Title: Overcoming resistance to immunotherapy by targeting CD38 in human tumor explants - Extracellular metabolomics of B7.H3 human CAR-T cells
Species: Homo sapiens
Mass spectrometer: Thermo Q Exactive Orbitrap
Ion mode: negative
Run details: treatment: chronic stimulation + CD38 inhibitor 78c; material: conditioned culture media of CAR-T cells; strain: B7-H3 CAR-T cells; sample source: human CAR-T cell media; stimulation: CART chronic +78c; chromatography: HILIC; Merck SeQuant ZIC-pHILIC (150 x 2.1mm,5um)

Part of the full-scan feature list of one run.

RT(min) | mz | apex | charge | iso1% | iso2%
18.01 | 787.719 | 1.2e6 | 1 | 41 | -
18.01 | 534.813 | 8.8e5 | - | - | -
18.01 | 913.679 | 8.1e5 | - | - | -
18.01 | 747.247 | 7.5e5 | 2 | 115 | -
18.01 | 860.699 | 7.0e5 | - | - | -
18.01 | 924.683 | 6.7e5 | - | - | -
18.01 | 662.775 | 6.6e5 | - | - | -
18.01 | 818.717 | 5.4e5 | - | - | -
18.01 | 774.731 | 5.3e5 | - | - | -
18.01 | 629.273 | 5.3e5 | - | - | -
18.01 | 322.886 | 5.2e5 | - | - | -
18.01 | 670.762 | 5.0e5 | - | - | -
18.01 | 496.826 | 4.5e5 | - | - | -
18.01 | 986.660 | 3.6e5 | - | - | -
18.01 | 735.236 | 3.0e5 | - | - | -
18.03 | 648.767 | 2.6e6 | 1 | 24 | -
18.03 | 681.754 | 2.5e6 | 1 | 28 | -
18.03 | 701.750 | 2.0e6 | 1 | 28 | -
18.03 | 342.883 | 1.7e6 | - | - | -
18.03 | 469.823 | 1.5e6 | 1 | 25 | -
18.03 | 356.374 | 1.5e6 | - | - | -
18.03 | 575.788 | 1.5e6 | - | - | -
18.03 | 807.716 | 1.3e6 | - | - | -
18.03 | 709.737 | 1.0e6 | 1 | 34 | -
18.03 | 795.706 | 8.8e5 | - | - | -
18.03 | 376.370 | 8.7e5 | - | - | -
18.03 | 893.683 | 8.4e5 | - | - | -
18.03 | 232.924 | 7.0e5 | - | - | -
18.03 | 880.694 | 6.1e5 | - | - | -
18.03 | 868.686 | 5.5e5 | - | - | -
18.03 | 606.788 | 4.9e5 | - | - | -
18.03 | 848.688 | 4.5e5 | - | - | -
18.03 | 542.801 | 4.3e5 | - | - | -
18.05 | 500.823 | 1.7e6 | - | - | -
18.05 | 595.783 | 1.6e6 | - | - | -
18.05 | 962.640 | 1.5e6 | 1 | 16 | 18
18.05 | 636.758 | 1.4e6 | 1 | 36 | -
18.05 | 742.722 | 1.2e6 | 1 | 35 | -
18.05 | 689.741 | 9.4e5 | 1 | 34 | -
18.05 | 603.771 | 9.1e5 | - | - | -
18.05 | 762.720 | 9.1e5 | - | - | -
18.05 | 790.703 | 2.9e5 | - | - | -
18.05 | 378.864 | 2.9e5 | - | - | -
18.05 | 940.658 | 2.6e5 | - | - | -
18.07 | 856.676 | 2.5e6 | 1 | 15 | 20
18.07 | 750.712 | 2.2e6 | 1 | 23 | 19
18.07 | 328.888 | 1.8e6 | - | - | -
18.07 | 656.753 | 1.2e6 | 1 | 36 | -
18.07 | 583.775 | 1.2e6 | 1 | 35 | -
18.07 | 684.739 | 1.2e6 | - | - | -
18.07 | 302.890 | 9.6e5 | - | - | -
18.07 | 717.724 | 8.3e5 | 1 | 59 | -
18.07 | 417.343 | 7.1e5 | - | - | -
18.07 | 725.712 | 6.9e5 | - | - | -
18.07 | 815.703 | 5.8e5 | - | - | -
18.07 | 770.708 | 5.0e5 | - | - | -
18.07 | 550.787 | 5.0e5 | - | - | -
18.07 | 364.361 | 4.5e5 | - | - | -
18.07 | 244.917 | 3.8e5 | - | - | -
18.07 | 823.688 | 3.6e5 | - | - | -
18.07 | 617.781 | 3.2e5 | - | - | -
18.07 | 444.824 | 2.6e5 | - | - | -
18.09 | 872.650 | 1.7e6 | - | - | -
18.09 | 477.810 | 1.3e6 | 1 | 34 | -
18.09 | 697.728 | 9.3e5 | - | - | -
18.09 | 611.760 | 8.7e5 | 1 | 45 | -
18.09 | 664.741 | 8.0e5 | - | - | -
18.09 | 978.614 | 7.7e5 | - | - | -
18.09 | 425.330 | 5.8e5 | - | - | -
18.09 | 874.648 | 4.4e5 | - | - | -
18.09 | 686.738 | 4.3e5 | - | - | -
18.09 | 803.692 | 4.2e5 | 1 | 57 | -
18.09 | 778.695 | 3.7e5 | - | - | -
18.09 | 286.896 | 3.5e5 | - | - | -
18.09 | 622.763 | 3.4e5 | - | - | -
18.09 | 811.679 | 3.1e5 | - | - | -
18.09 | 384.357 | 3.0e5 | - | - | -
18.09 | 641.740 | 2.8e5 | - | - | -
18.11 | 288.895 | 2.0e6 | - | - | -
18.11 | 766.685 | 1.4e6 | 1 | 19 | 28
18.11 | 391.842 | 1.4e6 | 1 | 33 | -
18.11 | 591.761 | 8.9e5 | - | - | -
18.11 | 888.623 | 8.1e5 | - | - | -
18.11 | 652.731 | 8.0e5 | 1 | 41 | -
18.11 | 599.748 | 6.3e5 | 1 | 50 | -
18.11 | 705.715 | 5.9e5 | - | - | -
18.11 | 619.746 | 5.0e5 | - | - | -
18.11 | 758.698 | 4.8e5 | - | - | -
18.11 | 596.744 | 4.3e5 | - | - | -
18.11 | 394.859 | 4.2e5 | - | - | -
18.11 | 558.776 | 3.7e5 | - | - | -
18.11 | 312.893 | 3.7e5 | - | - | -
18.11 | 713.702 | 3.4e5 | - | - | -
18.11 | 733.699 | 3.3e5 | - | - | -
18.11 | 890.622 | 2.7e5 | - | - | -
18.11 | 293.898 | 2.6e5 | - | - | -
18.13 | 660.718 | 2.4e6 | 1 | 15 | 20
18.13 | 371.846 | 2.3e6 | 1 | 30 | -
18.13 | 222.923 | 1.8e6 | - | - | -
18.13 | 516.797 | 1.3e6 | - | - | -
18.13 | 485.797 | 1.0e6 | 1 | 46 | -
18.13 | 700.712 | 7.0e5 | - | - | -
18.13 | 493.784 | 6.9e5 | 1 | 35 | -
18.13 | 672.728 | 5.3e5 | - | - | -
18.13 | 399.829 | 5.2e5 | 1 | 34 | -
18.13 | 607.735 | 5.0e5 | 1 | 56 | -
18.13 | 410.833 | 4.7e5 | - | - | -
18.13 | 680.717 | 4.4e5 | - | - | -
18.13 | 218.926 | 3.9e5 | - | - | -
18.13 | 702.711 | 3.6e5 | - | - | -
18.13 | 206.928 | 3.3e5 | - | - | -
18.13 | 358.856 | 2.9e5 | - | - | -
18.13 | 388.851 | 2.8e5 | - | - | -
18.15 | 594.746 | 2.0e6 | - | - | -
18.15 | 379.833 | 1.1e6 | 1 | 26 | -
18.15 | 532.771 | 1.1e6 | - | - | -
18.15 | 440.802 | 1.1e6 | 1 | 47 | -
18.15 | 782.659 | 9.3e5 | 1 | 17 | 48
18.15 | 798.633 | 5.4e5 | - | - | -
18.15 | 272.900 | 5.0e5 | - | - | -
18.15 | 904.597 | 4.9e5 | - | - | -
18.15 | 627.733 | 4.4e5 | - | - | -
18.15 | 638.737 | 4.1e5 | - | - | -
18.15 | 716.686 | 4.0e5 | - | - | -
18.15 | 994.586 | 3.7e5 | - | - | -
18.15 | 244.895 | 3.0e5 | - | - | -
18.15 | 372.348 | 2.8e5 | - | - | -
18.15 | 204.905 | 2.6e5 | - | - | -
18.17 | 156.952 | 2.5e6 | - | - | -
18.17 | 304.869 | 1.5e6 | - | - | -
18.17 | 161.957 | 9.2e5 | - | - | -
18.17 | 490.779 | 9.1e5 | - | - | -
18.17 | 344.862 | 7.2e5 | - | - | -
18.17 | 300.872 | 7.0e5 | - | - | -
18.17 | 501.771 | 4.9e5 | - | - | -
18.17 | 635.720 | 3.8e5 | 1 | 44 | -
18.17 | 668.705 | 3.7e5 | - | - | -
18.17 | 678.694 | 3.5e5 | - | - | -
18.17 | 615.724 | 3.4e5 | 1 | 54 | -
18.17 | 732.660 | 2.9e5 | - | - | -
18.17 | 688.704 | 2.6e5 | - | - | -
18.19 | 570.728 | 1.8e6 | 1 | 8 | 28
18.19 | 676.694 | 1.1e6 | - | - | -
18.19 | 610.722 | 9.2e5 | - | - | -
18.19 | 119.001 | 6.0e5 | - | - | -
18.19 | 506.753 | 5.8e5 | - | - | -
18.19 | 509.758 | 4.4e5 | - | - | -
18.19 | 626.695 | 4.1e5 | - | - | -
18.19 | 654.711 | 3.5e5 | - | - | -
18.19 | 628.733 | 3.5e5 | - | - | -
18.19 | 920.570 | 3.2e5 | - | - | -
18.19 | 306.867 | 2.9e5 | - | - | -
18.20 | 504.755 | 1.7e6 | - | - | -
18.20 | 548.744 | 7.4e5 | - | - | -
18.20 | 692.668 | 5.4e5 | 1 | 24 | 38
18.20 | 426.808 | 5.4e5 | - | - | -
18.20 | 387.820 | 3.8e5 | - | - | -
18.20 | 814.606 | 3.6e5 | - | - | -
18.20 | 623.711 | 3.3e5 | - | - | -
18.20 | 456.776 | 3.2e5 | - | - | -
18.20 | 360.836 | 3.1e5 | - | - | -
18.20 | 550.743 | 2.7e5 | - | - | -
18.20 | 117.963 | 2.7e5 | - | - | -
18.22 | 398.791 | 2.7e6 | 1 | 4 | 30
18.22 | 586.702 | 8.6e5 | - | - | -
18.22 | 238.897 | 5.0e5 | - | - | -
18.22 | 482.735 | 4.0e5 | - | - | -
18.22 | 670.684 | 2.7e5 | - | - | -
18.24 | 72.969 | 2.5e6 | - | - | -
18.24 | 154.915 | 1.8e6 | - | - | -
18.24 | 118.957 | 1.6e6 | - | - | -
18.24 | 320.843 | 1.3e6 | - | - | -
18.24 | 520.729 | 7.2e5 | - | - | -
18.24 | 564.720 | 5.1e5 | - | - | -
18.24 | 97.984 | 4.5e5 | - | - | -
18.24 | 282.887 | 3.9e5 | - | - | -
18.24 | 442.781 | 3.7e5 | - | - | -
18.24 | 588.700 | 3.6e5 | - | - | -
18.24 | 177.931 | 3.1e5 | - | - | -
18.24 | 420.800 | 2.8e5 | - | - | -
18.24 | 260.905 | 2.7e5 | - | - | -
18.24 | 522.727 | 2.6e5 | - | - | -
18.26 | 358.799 | 2.5e6 | 1 | 5 | 30
18.26 | 480.737 | 1.1e6 | - | - | -
18.26 | 141.973 | 7.7e5 | - | - | -
18.26 | 200.903 | 5.6e5 | - | - | -
18.26 | 196.906 | 4.9e5 | - | - | -
18.26 | 404.825 | 4.2e5 | - | - | -
18.26 | 294.825 | 3.1e5 | - | - | -
18.26 | 708.642 | 2.8e5 | - | - | -
18.28 | 216.915 | 6.9e5 | - | - | -
18.28 | 162.947 | 6.6e5 | - | - | -
18.30 | 292.827 | 1.1e6 | - | - | -
18.30 | 414.765 | 6.5e5 | - | - | -
18.30 | 336.817 | 4.8e5 | - | - | -
18.30 | 602.675 | 2.7e5 | - | - | -
18.32 | 374.773 | 3.5e5 | - | - | -
18.34 | 80.012 | 1.7e6 | - | - | -
18.48 | 268.924 | 9.1e5 | - | - | -
18.48 | 334.896 | 8.9e5 | - | - | -
18.48 | 294.903 | 6.6e5 | - | - | -
18.48 | 400.867 | 4.7e5 | - | - | -
18.48 | 456.834 | 4.3e5 | - | - | -
18.66 | 416.842 | 1.5e6 | 1 | 6 | -
18.66 | 95.980 | 7.0e5 | - | - | -
18.66 | 456.834 | 6.6e5 | - | - | -
18.66 | 538.779 | 3.5e5 | - | - | -
18.66 | 408.855 | 3.1e5 | - | - | -
18.66 | 522.805 | 3.1e5 | - | - | -
18.66 | 424.828 | 2.6e5 | 1 | 19 | -
18.66 | 644.745 | 2.6e5 | - | - | -
18.76 | 188.939 | 2.2e6 | - | - | -
18.76 | 334.896 | 1.7e6 | - | - | -
18.76 | 294.903 | 1.2e6 | - | - | -
18.76 | 268.924 | 1.2e6 | - | - | -
18.76 | 96.969 | 1.2e6 | - | - | -
18.76 | 206.949 | 9.0e5 | - | - | -
18.76 | 312.914 | 5.5e5 | - | - | -
18.76 | 440.860 | 4.9e5 | - | - | -
18.76 | 96.988 | 3.9e5 | - | - | -
18.76 | 347.885 | 2.6e5 | - | - | -
18.84 | 94.993 | 8.7e5 | - | - | -
19.06 | 400.868 | 1.1e6 | - | - | -
19.18 | 89.024 | 1.7e6 | - | - | -
19.26 | 400.868 | 1.3e6 | - | - | -
19.26 | 440.860 | 4.8e5 | - | - | -
19.26 | 347.886 | 3.3e5 | - | - | -
19.30 | 683.270 | 1.1e6 | 1 | 31 | -
19.36 | 94.993 | 9.8e5 | - | - | -
19.40 | 122.967 | 2.1e6 | - | - | -
19.40 | 400.868 | 1.4e6 | - | - | -
19.40 | 188.939 | 1.2e6 | - | - | -
19.40 | 184.968 | 1.1e6 | - | - | -
19.40 | 140.978 | 1.0e6 | - | - | -
19.40 | 166.957 | 8.1e5 | - | - | -
19.40 | 440.860 | 5.5e5 | - | - | -
19.40 | 206.950 | 5.4e5 | - | - | -
19.40 | 347.885 | 4.0e5 | - | - | -
19.40 | 506.831 | 2.7e5 | - | - | -
19.58 | 94.993 | 1.1e6 | - | - | -
19.74 | 94.993 | 1.1e6 | - | - | -
